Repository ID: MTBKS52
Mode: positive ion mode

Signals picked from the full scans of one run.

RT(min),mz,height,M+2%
2.21,203.081,2.8e1,-
2.22,186.959,2.2e1,-
2.23,150.053,3.5e1,-
2.25,128.954,4.6e1,-
2.26,269.113,4.5e1,-
2.27,141.960,4.9e1,-
2.27,491.195,2.9e1,-
2.28,160.074,2.0e1,-
2.29,389.202,1.3e1,-
2.30,347.197,1.8e1,-
2.32,356.018,2.4e1,-
2.32,325.096,1.6e1,-
2.32,253.123,1.4e1,-
2.33,538.121,4.5e1,-
2.33,303.141,2.6e1,-
2.33,189.126,6.0e1,-
2.33,388.217,3.4e1,-
2.35,286.140,3.7e1,-
2.36,283.129,6.3e1,-
2.37,114.972,1.6e1,-
2.38,128.952,4.7e1,-
2.38,215.133,2.7e1,-
2.39,376.169,1.8e1,-
2.40,186.960,2.7e1,-
2.44,535.126,2.2e1,-
2.46,169.050,4.5e1,-
2.46,187.063,2.2e1,-
2.46,111.020,2.1e1,-
2.47,130.967,4.9e1,-
2.49,288.189,2.5e1,-
2.49,114.971,2.0e1,-
2.49,288.195,2.1e1,-
2.56,168.090,4.2e1,-
2.56,107.050,3.5e1,-
2.56,120.403,3.4e1,-
2.57,746.363,1.4e1,-
2.59,745.376,2.8e1,-
2.60,137.062,3.3e1,-
2.61,434.157,5.3e1,-
2.61,362.189,2.7e1,-
2.61,348.177,2.1e1,-
2.62,121.088,1.7e1,-
2.63,368.098,6.3e1,-
2.64,145.934,1.4e1,-
2.65,295.131,2.4e1,-
2.65,228.137,1.5e1,-
2.65,398.154,1.4e1,-
2.66,384.113,6.5e1,-
2.66,390.189,2.2e1,-
2.66,203.141,6.9e1,-
2.66,369.996,6.5e1,-
2.66,128.952,3.9e1,-
2.67,217.106,4.5e1,-
2.67,155.036,4.3e1,-
2.67,157.134,1.7e1,-
2.68,382.168,3.1e1,-
2.69,433.190,2.7e1,-
2.69,165.052,1.3e1,-
2.70,123.042,1.7e1,-
2.72,184.095,2.1e1,-
2.72,304.184,2.1e1,-
2.73,308.092,3.0e1,-
2.74,128.951,3.9e1,-
2.74,331.196,1.8e1,-
2.75,201.124,3.4e1,-
2.75,173.128,3.4e1,-
2.76,141.963,3.2e1,-
2.77,111.019,2.6e1,-
2.78,157.133,1.4e1,-
2.79,130.968,5.3e1,-
2.79,166.088,2.6e1,-
2.79,159.026,2.6e1,-
2.79,185.131,2.3e1,-
2.79,112.077,1.3e1,-
2.80,260.160,6.3e1,-
2.80,158.082,2.8e1,-
2.80,186.960,2.5e1,-
2.83,449.214,1.5e1,-
2.84,139.024,1.4e1,-
2.86,159.028,2.0e1,-
2.87,128.951,4.0e1,-
2.87,199.062,1.8e1,-
2.88,128.954,4.4e1,-
2.88,189.124,3.6e1,-
2.88,143.119,1.4e1,-
2.90,231.171,6.6e1,-
2.90,145.930,1.3e1,-
2.92,235.145,5.7e1,-
2.92,115.966,1.4e1,-
2.93,335.113,4.2e1,-
2.93,247.131,3.4e1,-
2.93,135.104,3.3e1,-
2.94,342.213,4.7e1,-
2.94,141.960,4.5e1,-
2.96,332.217,3.7e1,-
2.96,359.225,1.7e1,-
2.96,158.003,1.4e1,-
2.97,130.965,4.7e1,-
2.98,111.021,2.3e1,-
2.98,229.158,2.6e1,-
3.00,235.062,2.4e1,-
3.00,189.056,1.8e1,-
3.04,239.149,1.4e1,-
3.04,111.984,1.6e1,-
3.05,113.965,5.9e1,-
3.05,302.206,4.6e1,-
3.05,468.166,2.1e1,-
3.12,295.163,2.0e1,-
3.13,157.085,1.5e1,-
3.17,288.192,1.7e1,-
3.18,441.097,2.6e1,-
3.19,111.019,2.5e1,-
3.20,141.962,3.9e1,-
3.21,192.064,3.2e1,-
3.22,130.066,1.9e1,-
3.24,411.091,5.7e1,-
3.24,353.082,4.5e1,-
3.24,249.073,3.6e1,-
3.24,140.049,1.9e1,-
3.24,427.067,1.7e1,-
3.25,165.053,2.3e1,-
3.26,787.181,5.1e1,-
3.26,158.082,2.4e1,-
3.27,145.935,1.4e1,-
3.29,141.962,3.4e1,-
3.30,186.955,3.2e1,-
3.34,277.120,4.9e1,-
3.38,346.232,2.9e1,-
3.40,141.960,3.5e1,-
3.42,435.179,2.0e1,-
3.42,186.957,2.8e1,-
3.42,599.153,2.5e1,-
3.44,395.128,2.3e1,-
3.45,193.086,2.2e1,-
3.46,147.045,4.6e1,-
3.48,111.019,2.9e1,-
3.48,128.952,5.0e1,-
3.48,693.083,4.8e1,-
3.49,186.961,1.9e1,-
3.50,474.268,1.4e1,-
3.51,583.164,2.2e1,-
3.52,489.252,1.5e1,-
3.55,334.039,5.0e1,-
3.56,117.090,3.4e1,-
3.56,363.097,3.3e1,-
3.57,594.799,3.9e1,-
3.57,342.176,1.9e1,-
3.57,470.214,1.6e1,-
3.58,377.174,2.4e1,-
3.58,115.964,1.6e1,-
3.59,245.189,3.7e1,-
3.60,186.956,2.5e1,-
3.61,147.047,1.9e1,-
3.62,608.099,6.2e1,-
3.63,607.607,4.2e1,-
3.63,634.061,3.9e1,-
3.64,680.051,2.7e1,-
3.64,481.123,2.6e1,-
3.64,130.159,2.4e1,-
3.64,141.962,3.8e1,-
3.64,694.071,3.0e1,-
3.65,438.190,6.3e1,-
3.65,501.107,1.8e1,-
3.66,495.295,2.5e1,-
3.67,727.202,3.5e1,-
3.67,391.097,3.0e1,-
3.69,444.211,4.6e1,-
3.69,450.109,3.2e1,-
3.69,845.196,2.3e1,-
3.70,565.152,2.1e1,-
3.70,191.143,1.4e1,-
3.70,186.959,2.8e1,-
3.71,263.146,5.0e1,-
3.71,616.264,2.2e1,-
3.73,263.139,2.9e1,-
3.74,130.968,5.6e1,-
3.74,111.981,1.5e1,-
3.75,111.018,2.7e1,-
3.76,111.986,1.5e1,-
3.76,668.339,1.4e1,-
3.80,451.123,4.1e1,-
3.81,112.958,1.6e1,-
3.81,332.216,1.5e1,-
3.82,619.107,2.4e1,-
3.82,318.034,2.0e1,-
3.82,598.139,1.4e1,-
3.83,608.099,3.8e1,-
3.83,634.053,3.4e1,-
3.83,461.104,1.8e1,-
3.83,112.017,1.5e1,-
3.85,207.063,2.8e1,-
3.85,473.249,2.6e1,-
3.85,186.957,2.4e1,-
3.86,431.277,3.0e1,-
3.87,1214.189,4.2e1,-
3.87,408.181,4.1e1,-
3.87,614.151,3.8e1,-
3.87,607.592,2.7e1,-
3.88,608.599,2.4e1,-
3.88,1741.417,2.4e1,-
